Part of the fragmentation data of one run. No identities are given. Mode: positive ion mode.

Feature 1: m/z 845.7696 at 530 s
|m/e|abundance [%]|
|-----|-----|
|98.9809|4.5|
|134.9989|9.8|
|173.1198|3.9|
|184.0712|58.7|
|185.0713|4.6|
|186.2225|7.9|
|266.2803|5.6|
|270.9767|6.1|
|345.7615|4.1|
|368.8891|3.8|
|397.3404|7.4|
|397.4132|84.3|
|398.4100|28.3|
|399.4314|5.6|
|419.3950|10.0|
|445.4114|13.8|
|446.4152|3.8|
|447.3405|20.0|
|447.3910|4.9|
|449.3547|100.0|
|449.4470|5.8|
|450.3608|22.2|
|451.3255|5.6|
|451.3576|10.6|
|453.3230|8.3|
|565.2247|5.1|
|566.2484|4.9|
|599.2451|4.0|
|599.5328|4.4|
|707.0262|3.8|

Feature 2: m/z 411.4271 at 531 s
|m/e|abundance [%]|
|-----|-----|
|110.0943|1.9|
|172.2008|8.8|
|184.0670|1.9|
|184.8909|6.5|
|185.0179|2.1|
|186.2173|47.6|
|187.1489|2.1|
|187.1774|2.1|
|187.2209|6.1|
|200.1719|2.4|
|200.2354|54.6|
|201.2358|6.9|
|214.2508|13.1|
|215.2521|3.2|
|228.2682|2.1|
|271.2707|2.3|
|411.4267|100.0|

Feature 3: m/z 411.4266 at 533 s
|m/e|abundance [%]|
|-----|-----|
|119.0823|4.3|
|123.0962|4.4|
|134.9948|5.1|
|144.1770|4.4|
|158.1849|5.5|
|172.2065|15.9|
|173.2148|5.0|
|186.2186|35.6|
|186.9971|4.7|
|187.2223|8.7|
|200.2342|32.4|
|201.1507|5.6|
|214.2519|5.2|
|242.2782|13.1|
|256.2955|4.9|
|409.3581|6.5|
|411.4293|100.0|

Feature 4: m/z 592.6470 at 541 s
|m/e|abundance [%]|
|-----|-----|
|116.0759|1.6|
|120.9823|1.8|
|130.1589|2.3|
|134.9977|4.8|
|184.8431|1.9|
|184.8869|2.1|
|186.2203|2.0|
|198.1264|2.4|
|202.9908|2.3|
|211.2160|5.3|
|239.2444|2.2|
|252.8743|1.6|
|260.9319|1.6|
|269.3103|2.3|
|312.3197|3.1|
|351.2177|1.7|
|407.4266|2.5|
|408.4428|1.9|
|483.2474|1.5|
|590.6291|2.0|
|592.6494|100.0|

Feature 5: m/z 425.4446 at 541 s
|m/e|abundance [%]|
|-----|-----|
|186.2171|36.8|
|187.2213|4.6|
|214.2496|41.2|
|215.2545|4.8|
|425.4420|100.0|

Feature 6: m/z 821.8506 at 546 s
|m/e|abundance [%]|
|-----|-----|
|186.2196|13.8|
|214.2489|3.5|
|226.9507|4.9|
|397.4117|73.4|
|398.4159|28.1|
|425.4434|100.0|
|426.4483|33.5|
|427.4515|4.8|

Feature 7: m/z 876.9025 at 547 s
|m/e|abundance [%]|
|-----|-----|
|158.1818|4.6|
|186.2193|5.3|
|240.2597|3.0|
|268.2978|11.0|
|425.4440|96.1|
|426.4447|30.7|
|427.4563|6.4|
|447.4282|23.2|
|448.4295|31.2|
|449.4321|8.4|
|451.4592|100.0|
|452.4606|31.8|
|453.4642|4.3|

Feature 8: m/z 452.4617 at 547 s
|m/e|abundance [%]|
|-----|-----|
|111.1081|5.2|
|134.9606|4.8|
|134.9948|8.3|
|158.1875|54.9|
|184.2000|3.4|
|186.2171|9.0|
|205.1607|3.9|
|212.2377|5.8|
|240.2629|19.0|
|241.2720|6.0|
|247.0124|4.8|
|268.2965|100.0|
|269.2980|20.7|
|312.2160|3.5|
|449.4359|4.5|
|452.4643|27.0|

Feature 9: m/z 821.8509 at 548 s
|m/e|abundance [%]|
|-----|-----|
|186.2194|14.6|
|214.2540|3.5|
|215.2513|3.2|
|226.9461|3.3|
|270.9760|3.0|
|397.4105|89.7|
|398.4135|22.4|
|399.4168|4.4|
|425.4432|100.0|
|426.4472|29.0|
|427.4545|5.4|

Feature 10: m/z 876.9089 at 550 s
|m/e|abundance [%]|
|-----|-----|
|134.9951|3.1|
|158.1889|3.4|
|214.2504|5.6|
|268.2964|9.8|
|425.4410|88.3|
|426.4459|29.2|
|427.4537|6.4|
|447.4234|6.5|
|448.4216|4.6|
|451.4586|100.0|
|452.3922|3.2|
|452.4629|25.3|
|453.4674|6.4|

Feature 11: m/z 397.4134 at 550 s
|m/e|abundance [%]|
|-----|-----|
|186.1577|4.0|
|186.2177|100.0|
|187.2207|12.4|
|214.2433|3.9|
|229.2172|4.8|
|397.4135|85.3|

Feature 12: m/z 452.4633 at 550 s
|m/e|abundance [%]|
|-----|-----|
|97.0933|3.8|
|158.1864|51.0|
|159.1893|10.5|
|184.1991|3.2|
|186.2194|8.5|
|201.1941|7.5|
|212.2378|4.8|
|240.2641|14.9|
|241.2675|3.7|
|268.2366|4.6|
|268.2963|100.0|
|269.2985|20.8|
|452.4637|40.3|

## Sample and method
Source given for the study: animalia
Mass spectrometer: maXis
Preparation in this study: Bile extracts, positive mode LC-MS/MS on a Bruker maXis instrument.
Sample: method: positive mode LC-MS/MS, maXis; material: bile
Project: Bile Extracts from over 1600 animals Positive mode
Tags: Bile Acids, Animals, Bile Salts
Repository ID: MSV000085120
